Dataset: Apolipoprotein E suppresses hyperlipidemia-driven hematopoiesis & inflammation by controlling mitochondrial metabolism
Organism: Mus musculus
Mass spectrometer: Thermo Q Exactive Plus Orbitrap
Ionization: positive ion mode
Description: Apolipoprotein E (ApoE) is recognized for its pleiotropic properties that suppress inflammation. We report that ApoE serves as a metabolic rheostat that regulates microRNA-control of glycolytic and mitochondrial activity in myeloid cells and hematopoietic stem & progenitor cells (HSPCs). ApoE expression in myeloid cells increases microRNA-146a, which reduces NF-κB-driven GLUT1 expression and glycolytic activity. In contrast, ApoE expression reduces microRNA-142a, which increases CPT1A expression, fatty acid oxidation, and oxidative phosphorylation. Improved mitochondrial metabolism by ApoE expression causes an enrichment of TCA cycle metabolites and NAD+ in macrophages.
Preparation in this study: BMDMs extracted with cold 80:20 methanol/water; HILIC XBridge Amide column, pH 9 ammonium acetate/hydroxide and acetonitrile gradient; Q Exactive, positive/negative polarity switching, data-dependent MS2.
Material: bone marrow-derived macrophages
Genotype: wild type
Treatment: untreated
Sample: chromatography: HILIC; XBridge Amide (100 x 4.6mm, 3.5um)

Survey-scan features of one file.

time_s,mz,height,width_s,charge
702,347.0574,9.6e4,8,-
702,382.9489,8.3e4,35,-
702,178.9250,7.9e4,40,-
702,370.9950,6.8e4,13,-
702,223.0085,6.4e4,15,-
702,166.0169,6.1e4,27,-
703,260.0531,7.5e5,10,-
703,344.9844,4.5e5,47,-
703,282.0349,3.6e5,10,-
703,304.0166,3.2e5,10,-
703,300.9461,1.9e5,42,-
703,349.1830,1.2e5,69,-
703,288.9919,1.1e5,17,-
703,210.9565,1.0e5,40,-
703,367.1346,8.6e4,10,-
703,398.1290,7.4e4,7,-
703,186.9591,7.4e4,18,-
703,367.1082,7.1e4,8,-
703,272.0177,6.0e4,32,-
703,129.0547,5.7e4,47,-
703,286.9517,5.2e4,30,-
705,219.0974,4.4e5,12,-
705,323.1447,2.6e5,13,-
705,220.0815,2.0e5,23,-
705,438.1714,2.0e5,10,-
705,345.1263,1.5e5,13,-
705,104.0084,1.0e5,45,-
705,353.0809,8.1e4,8,-
705,140.1434,7.0e4,25,-
707,144.9275,4.5e5,59,-
707,306.1293,4.3e5,10,-
707,328.1113,2.5e5,10,-
707,241.0793,2.0e5,10,-
707,271.0779,1.7e5,13,-
707,98.9188,1.4e5,25,-
707,350.0930,1.2e5,10,-
707,263.0615,1.1e5,8,-
707,63.9975,5.7e4,13,-
708,106.0456,1.2e6,12,-
708,227.1138,1.0e6,13,1
